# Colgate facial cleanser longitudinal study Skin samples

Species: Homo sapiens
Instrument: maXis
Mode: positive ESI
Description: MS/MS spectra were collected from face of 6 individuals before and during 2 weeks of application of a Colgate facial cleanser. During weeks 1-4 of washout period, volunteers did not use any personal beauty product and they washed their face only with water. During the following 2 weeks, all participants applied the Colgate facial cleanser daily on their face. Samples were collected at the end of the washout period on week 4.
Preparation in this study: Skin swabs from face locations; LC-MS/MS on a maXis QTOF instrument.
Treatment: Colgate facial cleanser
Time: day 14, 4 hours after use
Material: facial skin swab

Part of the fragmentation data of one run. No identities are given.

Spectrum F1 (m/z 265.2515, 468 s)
strong (>30%): 265.249
medium (5-30%): 85.107 121.100 137.063 150.139 151.147 177.167 247.236
weak (<5%): 99.081 107.084 127.110 137.123 165.157 248.243

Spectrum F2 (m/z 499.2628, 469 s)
strong (>30%): 499.263
medium (5-30%): 140.973 331.217 419.312 481.372 497.352
weak (<5%): 97.102 109.065 133.090 140.901 171.102 199.162 375.276 497.237

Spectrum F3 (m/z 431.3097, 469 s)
strong (>30%): 431.316
medium (5-30%): 96.921 119.089 169.191 212.136 265.170 329.160 329.235 369.277 371.338 375.347 429.245 429.279
weak (<5%): 359.167

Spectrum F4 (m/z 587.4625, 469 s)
strong (>30%): 568.489 587.460
medium (5-30%): 172.104 207.209 225.214 262.258 263.231 298.269 305.247 312.249 321.233 330.266 507.415 569.493

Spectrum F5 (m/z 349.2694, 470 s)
strong (>30%): 349.267
medium (5-30%): 169.080 291.068 331.262 347.202 347.256
weak (<5%): 273.128 291.114 311.078

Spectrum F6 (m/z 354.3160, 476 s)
strong (>30%): 151.115 331.295 354.314
medium (5-30%): 86.066 135.083 185.155 251.128 260.206 271.251 313.286 332.234 332.294 352.257 352.340

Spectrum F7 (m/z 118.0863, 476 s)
strong (>30%): 118.087
medium (5-30%): 98.954

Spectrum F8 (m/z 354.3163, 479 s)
strong (>30%): 331.302 354.319
medium (5-30%): 99.062 113.080 127.112 147.083 170.113 197.117 235.247 249.179 254.136 307.269 313.285 332.298

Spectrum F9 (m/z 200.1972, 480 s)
strong (>30%): 200.197
medium (5-30%): 123.116 181.085
weak (<5%): 86.090

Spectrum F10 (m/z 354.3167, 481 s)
strong (>30%): 331.299 354.318
medium (5-30%): 93.069 99.081 147.081 191.174 307.277 331.119 332.217 332.302 335.183 337.177 338.310 352.224

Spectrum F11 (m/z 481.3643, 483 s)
strong (>30%): 481.360
medium (5-30%): 150.138 167.091 175.074 191.147 227.125 244.873 270.117 292.221 364.252 423.171 478.294 479.276 479.354

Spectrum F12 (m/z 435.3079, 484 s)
strong (>30%): 433.321 435.301
medium (5-30%): 123.894 159.098 207.104 247.126 375.326 405.325 416.317 433.222
weak (<5%): 430.505
